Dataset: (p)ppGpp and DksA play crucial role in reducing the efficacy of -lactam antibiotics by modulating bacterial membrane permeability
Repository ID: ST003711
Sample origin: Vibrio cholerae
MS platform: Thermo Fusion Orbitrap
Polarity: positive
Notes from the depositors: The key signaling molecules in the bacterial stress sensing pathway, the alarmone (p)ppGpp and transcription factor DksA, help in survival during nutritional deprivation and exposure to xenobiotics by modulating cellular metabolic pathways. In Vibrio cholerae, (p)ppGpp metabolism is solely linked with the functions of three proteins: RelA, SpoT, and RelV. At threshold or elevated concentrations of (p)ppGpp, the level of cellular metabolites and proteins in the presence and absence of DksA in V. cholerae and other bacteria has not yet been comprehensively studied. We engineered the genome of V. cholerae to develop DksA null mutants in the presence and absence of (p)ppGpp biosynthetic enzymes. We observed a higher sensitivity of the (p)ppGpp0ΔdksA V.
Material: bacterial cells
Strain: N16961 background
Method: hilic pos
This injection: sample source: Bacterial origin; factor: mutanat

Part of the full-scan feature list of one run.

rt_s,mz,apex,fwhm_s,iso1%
745,588.651,4.4e3,107,-
747,146.165,8.6e3,208,-
749,300.812,5.1e3,48,-
750,143.118,9.8e3,188,-
752,134.063,5.8e3,277,-
752,562.627,5.1e3,156,-
752,360.709,4.4e3,39,-
754,243.232,4.4e3,25,-
756,195.122,6.2e3,12,-
756,102.055,4.6e3,27,-
758,450.721,6.1e3,160,-
758,610.633,4.8e3,43,-
759,179.128,4.8e3,50,-
759,298.221,4.5e3,14,-
761,456.631,4.2e3,48,-
763,340.260,5.0e3,21,-
763,129.102,4.5e3,451,-
765,150.027,4.4e3,52,-
766,351.330,5.7e3,215,-
766,243.232,4.4e3,21,-
766,538.163,4.4e3,34,-
768,436.647,4.3e3,18,-
770,608.636,4.9e3,14,-
770,392.288,4.4e3,98,-
772,303.289,4.4e3,28,-
775,195.123,6.4e3,19,-
775,201.026,4.7e3,146,-
781,269.211,8.2e3,43,-
781,200.128,5.2e3,73,-
781,658.542,4.8e3,21,-
784,266.839,5.6e3,227,-
786,112.076,5.1e3,89,-
788,195.122,6.6e3,12,-
788,406.744,5.9e3,53,-
788,486.553,5.9e3,45,-
788,586.654,4.5e3,61,-
790,236.831,4.4e3,14,-
791,684.565,6.2e3,18,-
791,199.192,4.7e3,12,-
793,270.829,6.1e3,34,-
795,288.253,4.7e3,14,-
795,166.052,4.6e3,114,-
797,203.081,9.1e3,324,-
797,270.885,5.9e3,174,-
797,125.096,4.5e3,52,-
797,169.037,4.4e3,86,-
797,97.101,4.4e3,14,-
799,195.123,6.8e3,14,-
799,608.635,4.4e3,18,-
800,94.930,4.2e4,135,-
800,315.212,4.7e3,76,-
802,274.246,4.5e3,43,-
804,263.249,7.5e3,20,-
806,276.253,6.7e3,11,-
806,226.159,6.2e3,188,-
808,181.028,4.4e4,309,-
808,125.071,5.5e3,55,-
808,125.107,4.3e3,68,-
808,141.091,4.3e3,34,-
808,468.582,4.3e3,12,-
809,294.929,2.2e4,392,-
809,195.123,7.9e3,12,-
809,294.291,5.0e3,44,-
809,104.079,4.6e3,172,-
813,127.123,5.3e3,270,-
815,139.148,1.2e4,520,-
815,235.190,4.5e3,43,-
815,229.143,4.3e3,35,-
815,270.811,4.2e3,110,-
818,178.873,3.1e4,693,-
818,165.051,2.2e4,310,-
818,356.772,4.2e3,46,-
820,332.811,5.3e3,105,-
822,334.865,5.6e3,123,-
822,73.065,4.7e3,48,-
822,87.044,4.2e3,52,-
823,263.249,6.5e3,18,-
825,195.123,6.0e3,12,-
825,282.840,4.7e3,104,-
827,500.627,4.2e3,34,-
829,280.950,4.6e3,57,-
829,183.102,4.2e3,91,-
831,352.762,6.2e3,291,-
831,169.037,4.7e3,41,-
831,200.184,4.5e3,50,-
831,392.658,4.3e3,43,-
831,269.248,4.3e3,28,-
834,195.122,6.9e3,9,-
834,151.112,4.2e3,9,-
836,302.746,4.6e3,163,-
839,128.071,5.1e3,85,-
843,263.249,7.4e3,44,-
843,610.633,4.6e3,55,-
845,350.896,5.1e3,74,-
845,536.603,4.5e3,28,-
845,284.805,4.3e3,176,-
846,572.677,5.5e3,166,-
846,296.928,4.3e3,30,-
850,429.089,6.1e3,71,-
850,345.087,4.2e3,96,-
852,415.212,5.6e3,43,-
852,328.735,4.5e3,18,-
854,221.138,4.8e3,50,-
854,252.863,4.4e3,21,-
855,199.169,3.3e4,203,-
855,73.065,4.3e3,60,-
859,199.039,1.1e4,484,-
861,508.679,5.4e3,18,-
861,484.556,5.1e3,204,-
861,246.790,4.7e3,149,-
861,520.629,4.6e3,34,-
862,252.919,5.3e3,113,-
862,272.258,4.4e3,48,-
864,138.920,4.8e3,107,-
864,288.782,4.5e3,120,-
864,174.113,4.4e3,11,-
868,500.627,5.1e3,58,-
868,538.163,4.6e3,161,-
871,195.123,8.9e3,51,-
871,328.736,4.3e3,21,-
873,610.633,4.8e3,18,-
873,243.232,4.6e3,76,-
873,474.603,4.3e3,60,-
875,139.112,4.7e4,183,-
875,304.743,5.4e3,41,-
877,392.658,4.9e3,27,-
880,90.055,6.3e3,21,-
880,360.717,4.6e3,108,-
882,175.133,9.1e3,74,-
882,468.582,6.0e3,103,-
882,345.087,5.3e3,161,-
882,510.677,4.2e3,80,-
884,263.249,9.2e3,28,-
884,123.092,6.5e3,218,-
885,155.107,5.5e3,19,-
885,356.772,4.6e3,39,-
887,326.851,5.4e3,266,-
887,274.246,4.6e3,74,-
887,310.820,4.3e3,81,-
887,562.627,4.3e3,23,-
889,508.679,4.2e3,42,-
893,173.117,4.3e3,19,-
894,141.005,5.1e3,422,-
894,138.920,4.5e3,87,-
898,114.066,4.8e3,117,-
898,484.076,4.3e3,53,-
900,537.166,8.2e3,44,-
901,109.101,4.4e3,32,-
901,110.060,4.3e3,28,-
903,94.930,3.8e4,71,-
905,107.070,1.8e4,688,-
905,169.037,5.7e3,69,-
907,123.055,3.3e4,626,-
907,276.253,6.4e3,16,-
907,272.258,4.9e3,89,-
907,87.044,4.3e3,25,-
908,263.249,8.7e3,16,-
908,460.626,4.2e3,112,-
910,195.123,7.0e3,28,-
910,83.086,6.4e3,172,-
910,274.246,4.2e3,11,-
912,152.888,5.2e3,264,-
912,294.291,5.0e3,14,-
914,196.952,1.2e4,388,-
914,320.280,4.3e3,23,-
916,340.260,4.3e3,32,-
917,195.123,7.7e3,11,-
917,372.319,6.1e3,136,-
917,334.865,5.2e3,232,-
917,562.627,4.2e3,35,-
919,380.707,5.6e3,106,-
921,684.565,5.2e3,19,-
921,266.839,5.1e3,110,-
921,406.744,4.7e3,39,-
921,246.841,4.5e3,23,-
923,351.330,4.9e3,14,-
926,211.169,4.3e3,106,-
928,175.133,9.3e3,168,-
928,195.123,8.0e3,23,-
930,610.633,5.6e3,25,-
930,588.651,4.6e3,73,-
931,83.061,5.0e3,83,-
931,570.680,4.7e3,117,-
935,546.653,5.1e3,55,-
935,283.263,4.2e3,43,-
937,355.011,4.3e3,57,-
940,684.203,5.8e3,39,-
944,560.630,4.4e3,21,-
944,262.978,4.3e3,143,-
946,263.249,6.3e3,14,-
946,306.272,5.2e3,60,-
946,125.107,4.6e3,90,-
946,362.714,4.4e3,151,-
947,183.061,8.6e3,601,-
947,104.079,4.8e3,259,-
947,274.246,4.5e3,99,-
949,392.658,4.7e3,92,-
949,217.050,4.6e3,19,-
951,137.107,5.3e3,14,-
951,183.138,5.2e3,32,-
